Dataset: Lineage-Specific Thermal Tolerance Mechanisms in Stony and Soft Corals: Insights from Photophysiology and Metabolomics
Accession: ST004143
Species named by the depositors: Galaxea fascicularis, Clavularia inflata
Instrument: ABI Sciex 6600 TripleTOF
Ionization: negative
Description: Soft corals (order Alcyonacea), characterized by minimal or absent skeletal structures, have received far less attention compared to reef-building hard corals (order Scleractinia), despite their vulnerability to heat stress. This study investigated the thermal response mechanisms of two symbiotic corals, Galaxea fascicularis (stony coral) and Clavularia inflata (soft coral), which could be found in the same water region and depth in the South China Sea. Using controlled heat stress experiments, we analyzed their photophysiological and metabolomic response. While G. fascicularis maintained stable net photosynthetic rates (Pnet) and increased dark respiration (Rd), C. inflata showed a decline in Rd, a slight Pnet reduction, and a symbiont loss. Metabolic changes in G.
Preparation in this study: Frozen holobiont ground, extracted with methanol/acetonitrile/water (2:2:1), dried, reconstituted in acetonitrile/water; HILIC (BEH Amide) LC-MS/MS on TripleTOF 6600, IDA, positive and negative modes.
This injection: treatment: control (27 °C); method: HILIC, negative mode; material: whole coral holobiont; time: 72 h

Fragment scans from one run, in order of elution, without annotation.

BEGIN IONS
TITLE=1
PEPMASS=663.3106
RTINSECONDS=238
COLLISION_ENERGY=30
663.3156 100
663.3425 14
663.2775 7
END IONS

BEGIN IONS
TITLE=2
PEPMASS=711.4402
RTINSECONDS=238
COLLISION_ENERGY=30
711.4456 100
END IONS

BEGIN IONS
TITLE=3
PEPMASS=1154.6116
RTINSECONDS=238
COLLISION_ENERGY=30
1154.6208 100
1154.6810 17
1154.5499 8
1154.5797 8
END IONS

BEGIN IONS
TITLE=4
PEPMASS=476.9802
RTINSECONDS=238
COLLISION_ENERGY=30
334.9631 100
416.9539 39
414.8277 36
334.9511 29
440.9082 20
374.9381 19
319.0079 17
458.9951 14
316.9779 11
274.9390 5
216.9972 5
END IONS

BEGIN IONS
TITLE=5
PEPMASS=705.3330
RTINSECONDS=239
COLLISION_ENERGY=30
307.1926 100
415.1399 75
397.1382 22
289.1779 10
528.3145 6
415.1795 6
287.0731 4
245.1890 4
307.2315 3
397.1153 2
END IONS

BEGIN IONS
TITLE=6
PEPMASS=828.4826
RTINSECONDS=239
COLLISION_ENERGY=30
828.4926 100
754.5926 19
798.4701 7
END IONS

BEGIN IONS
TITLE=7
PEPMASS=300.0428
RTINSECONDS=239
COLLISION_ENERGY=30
59.0132 100
96.9613 85
184.0710 73
174.0183 62
218.0112 48
175.0030 43
138.9644 38
61.9876 34
60.0160 17
224.0298 16
198.9912 15
156.9805 14
END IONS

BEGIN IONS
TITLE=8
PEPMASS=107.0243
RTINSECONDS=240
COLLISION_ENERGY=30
44.9984 100
END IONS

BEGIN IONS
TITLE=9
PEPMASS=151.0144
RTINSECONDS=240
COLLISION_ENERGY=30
59.0125 100
61.9873 46
59.0194 20
END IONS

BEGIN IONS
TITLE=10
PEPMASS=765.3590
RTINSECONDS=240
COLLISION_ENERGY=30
415.1441 100
705.3378 93
307.1876 45
397.1360 36
289.1800 6
235.0926 2
END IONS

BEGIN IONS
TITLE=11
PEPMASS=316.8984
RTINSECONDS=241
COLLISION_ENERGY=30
159.0152 100
217.0045 59
59.0144 36
256.9846 34
141.0056 26
116.9271 18
115.0255 18
173.0135 18
174.9958 14
201.0225 9
194.9100 9
116.9330 8
214.9682 7
255.0094 7
176.8975 6
198.9903 5
248.9840 4
216.9496 4
194.9024 4
298.9896 3
156.9885 2
END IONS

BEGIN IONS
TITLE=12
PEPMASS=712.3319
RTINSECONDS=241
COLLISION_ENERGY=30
712.3375 100
668.3193 3
694.3311 1
END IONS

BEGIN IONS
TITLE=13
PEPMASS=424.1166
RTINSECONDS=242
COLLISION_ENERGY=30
275.1066 100
309.0973 61
297.9239 18
146.0788 15
277.1162 10
102.0015 8
59.0162 8
END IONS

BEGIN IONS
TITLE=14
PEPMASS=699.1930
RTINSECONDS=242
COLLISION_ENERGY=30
579.1526 100
580.1641 89
492.1931 75
551.1852 52
519.1766 39
563.1530 15
535.1754 14
491.1735 14
493.1849 12
519.1505 10
639.1954 9
489.4520 8
581.1601 4
551.2473 4
493.2126 4
491.1921 4
END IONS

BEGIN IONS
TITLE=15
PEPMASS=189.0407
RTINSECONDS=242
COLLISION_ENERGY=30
99.0492 100
END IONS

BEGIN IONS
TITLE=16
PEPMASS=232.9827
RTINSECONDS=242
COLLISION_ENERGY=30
154.9483 100
END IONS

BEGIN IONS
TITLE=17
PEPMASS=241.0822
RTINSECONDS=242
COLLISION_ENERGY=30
114.9703 100
59.0149 36
61.9915 24
END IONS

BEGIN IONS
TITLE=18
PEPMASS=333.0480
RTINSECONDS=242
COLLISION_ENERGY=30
333.0439 100
241.0014 40
217.0011 31
96.9611 23
59.0167 18
131.0065 11
174.9942 9
80.9684 8
254.9456 7
END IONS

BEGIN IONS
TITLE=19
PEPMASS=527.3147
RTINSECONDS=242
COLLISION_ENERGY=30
527.3210 100
527.3354 100
END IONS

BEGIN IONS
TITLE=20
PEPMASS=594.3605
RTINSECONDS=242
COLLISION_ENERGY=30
594.3655 100
411.2918 28
426.2664 25
128.0701 2
END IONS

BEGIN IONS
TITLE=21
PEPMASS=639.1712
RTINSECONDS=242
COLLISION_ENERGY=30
492.1779 100
551.1832 59
580.1524 24
579.1490 24
523.1931 23
519.1725 23
493.1721 22
492.1944 22
535.1702 9
END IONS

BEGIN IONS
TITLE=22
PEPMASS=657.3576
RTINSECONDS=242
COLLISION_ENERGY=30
594.3628 100
61.9896 88
426.2571 36
END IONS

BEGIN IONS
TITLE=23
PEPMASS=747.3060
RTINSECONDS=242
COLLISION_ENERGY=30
747.3357 100
747.3093 75
END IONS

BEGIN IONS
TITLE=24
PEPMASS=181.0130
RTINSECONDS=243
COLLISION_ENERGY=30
59.0140 100
END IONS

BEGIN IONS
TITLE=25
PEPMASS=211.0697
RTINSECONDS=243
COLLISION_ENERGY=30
59.0118 100
END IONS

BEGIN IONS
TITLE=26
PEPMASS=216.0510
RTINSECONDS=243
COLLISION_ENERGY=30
99.0177 100
END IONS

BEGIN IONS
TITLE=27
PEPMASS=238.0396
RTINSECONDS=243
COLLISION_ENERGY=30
159.9577 100
61.9914 4
END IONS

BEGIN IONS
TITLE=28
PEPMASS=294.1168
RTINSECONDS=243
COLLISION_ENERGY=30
61.9888 100
109.0329 4
97.0289 2
END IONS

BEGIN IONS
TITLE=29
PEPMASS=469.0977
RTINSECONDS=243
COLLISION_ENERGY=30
231.0295 100
99.0107 65
END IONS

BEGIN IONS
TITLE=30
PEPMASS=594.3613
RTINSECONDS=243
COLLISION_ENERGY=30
594.3647 100
411.2742 30
426.2662 7
576.3583 5
550.3725 5
199.1177 3
313.1911 2
179.1080 2
170.1042 2
440.2888 1
283.1829 1
END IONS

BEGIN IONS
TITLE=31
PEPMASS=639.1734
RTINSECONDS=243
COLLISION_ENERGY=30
492.1844 100
551.2123 45
580.1757 23
523.1975 16
519.1753 11
579.1368 6
492.1517 5
END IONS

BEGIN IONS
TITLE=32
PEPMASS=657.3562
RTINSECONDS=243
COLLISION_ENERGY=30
61.9893 100
594.3657 72
594.4144 8
END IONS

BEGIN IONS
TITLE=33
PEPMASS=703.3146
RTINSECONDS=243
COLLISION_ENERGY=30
415.1483 100
END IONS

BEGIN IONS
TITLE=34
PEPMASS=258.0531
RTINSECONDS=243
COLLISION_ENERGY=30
61.9880 100
END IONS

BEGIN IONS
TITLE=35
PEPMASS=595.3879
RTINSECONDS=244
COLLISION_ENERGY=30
427.2800 100
412.2512 58
411.2731 58
393.2654 45
355.2502 32
329.2333 21
END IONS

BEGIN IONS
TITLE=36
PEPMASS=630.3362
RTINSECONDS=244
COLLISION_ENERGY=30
594.3592 100
411.2733 13
630.3314 8
426.2452 5
369.2261 5
585.8749 4
END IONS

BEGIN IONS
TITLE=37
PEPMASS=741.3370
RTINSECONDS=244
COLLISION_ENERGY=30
668.3139 100
668.5549 9
END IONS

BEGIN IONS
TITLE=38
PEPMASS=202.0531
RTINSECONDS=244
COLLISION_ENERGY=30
59.0140 100
60.0179 6
114.0461 3
END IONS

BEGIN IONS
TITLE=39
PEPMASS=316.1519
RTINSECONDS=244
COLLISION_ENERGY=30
176.8961 100
256.2395 96
194.8999 84
116.9276 49
59.0146 46
130.0866 26
61.9904 12
END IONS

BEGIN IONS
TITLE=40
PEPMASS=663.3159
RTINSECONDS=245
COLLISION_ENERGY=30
663.3195 100
663.4455 7
END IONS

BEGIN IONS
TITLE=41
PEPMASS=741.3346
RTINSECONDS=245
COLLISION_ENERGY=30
668.3204 100
END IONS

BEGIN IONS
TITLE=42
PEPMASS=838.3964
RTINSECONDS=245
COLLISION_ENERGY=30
838.4088 100
794.4014 9
794.3618 3
835.7361 2
END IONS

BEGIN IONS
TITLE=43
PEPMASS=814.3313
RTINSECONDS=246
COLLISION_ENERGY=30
741.3250 100
711.3232 52
814.3360 31
723.3169 13
711.2823 8
705.2956 3
END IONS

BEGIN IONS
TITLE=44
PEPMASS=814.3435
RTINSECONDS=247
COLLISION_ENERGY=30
741.3239 100
711.3078 36
814.3432 31
711.3313 15
723.3022 13
END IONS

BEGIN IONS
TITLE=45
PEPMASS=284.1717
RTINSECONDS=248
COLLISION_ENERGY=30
61.9887 100
59.0142 5
END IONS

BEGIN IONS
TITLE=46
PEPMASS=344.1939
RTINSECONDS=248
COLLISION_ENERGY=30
59.0133 100
202.0281 88
225.1336 66
201.0263 58
183.1153 52
157.0366 32
284.2666 17
197.1374 14
207.1252 7
84.0459 5
END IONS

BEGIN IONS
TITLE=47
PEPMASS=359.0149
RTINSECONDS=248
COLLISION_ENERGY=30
217.0049 100
59.0149 33
173.0094 20
201.0280 19
156.9841 4
157.0318 3
270.8873 3
END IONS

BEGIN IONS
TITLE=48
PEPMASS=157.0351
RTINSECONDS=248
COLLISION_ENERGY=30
59.0141 100
61.0186 6
END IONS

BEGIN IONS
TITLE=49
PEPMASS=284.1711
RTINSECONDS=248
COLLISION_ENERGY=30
61.9886 100
59.0139 14
62.9892 7
END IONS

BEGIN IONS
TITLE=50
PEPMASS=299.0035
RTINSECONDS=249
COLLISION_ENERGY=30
173.0119 100
59.0149 71
217.0026 54
156.9837 16
223.0365 15
216.9005 11
172.9617 11
61.9898 7
254.9191 7
223.0208 6
172.9065 6
198.1249 5
157.0388 5
198.9934 4
137.0249 4
216.9467 3
157.0279 3
210.9202 2
END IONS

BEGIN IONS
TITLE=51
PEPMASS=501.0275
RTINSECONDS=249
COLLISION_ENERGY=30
217.0058 100
359.0076 62
412.9525 12
201.0339 9
412.8412 6
374.9580 6
42.0012 5
201.0202 4
412.9282 3
299.0875 3
END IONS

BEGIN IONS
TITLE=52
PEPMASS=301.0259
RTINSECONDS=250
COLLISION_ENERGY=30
159.0153 100
59.0147 29
201.0248 26
157.0316 16
174.9348 12
115.0253 8
283.0153 8
175.0066 6
241.2155 2
END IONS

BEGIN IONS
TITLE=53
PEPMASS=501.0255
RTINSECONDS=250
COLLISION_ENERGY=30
217.0011 100
359.0071 47
201.0236 46
400.9836 10
89.0235 5
END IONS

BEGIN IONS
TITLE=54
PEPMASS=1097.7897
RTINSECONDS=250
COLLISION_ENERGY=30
1097.8124 100
1097.7793 69
END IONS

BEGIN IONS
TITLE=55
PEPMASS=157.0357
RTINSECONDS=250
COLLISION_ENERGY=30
59.0142 100
END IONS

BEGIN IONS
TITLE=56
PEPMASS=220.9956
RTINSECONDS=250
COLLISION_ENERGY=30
59.0147 100
61.9894 13
58.8346 11
160.9701 5
END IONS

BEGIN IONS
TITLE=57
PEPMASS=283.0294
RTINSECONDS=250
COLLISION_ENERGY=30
61.9888 100
59.0142 17
157.0333 5
END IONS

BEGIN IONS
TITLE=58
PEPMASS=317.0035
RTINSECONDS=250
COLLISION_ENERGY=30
216.9991 100
159.0149 86
59.0155 75
256.9782 62
298.9931 41
173.0131 35
115.0240 25
176.8939 24
159.0016 22
116.9320 19
256.9951 9
END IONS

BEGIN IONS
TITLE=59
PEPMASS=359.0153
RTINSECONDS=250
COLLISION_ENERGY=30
217.0036 100
59.0139 48
201.0209 12
173.0191 10
156.9812 5
157.0380 5
173.0088 3
298.9962 2
END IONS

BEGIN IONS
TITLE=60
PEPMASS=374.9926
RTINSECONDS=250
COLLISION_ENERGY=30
217.0019 100
173.0104 17
59.0150 14
156.9833 5
286.9024 5
END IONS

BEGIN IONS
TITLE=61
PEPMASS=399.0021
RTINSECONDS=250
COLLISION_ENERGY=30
298.9865 100
159.0103 94
216.9977 40
316.9908 12
END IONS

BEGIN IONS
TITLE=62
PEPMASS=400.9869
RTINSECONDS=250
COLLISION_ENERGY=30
357.2175 100
259.0260 76
59.0154 41
174.9953 16
END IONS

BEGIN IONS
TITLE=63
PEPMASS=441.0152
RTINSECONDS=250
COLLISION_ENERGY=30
216.9980 100
201.0225 34
341.0078 22
59.0139 6
END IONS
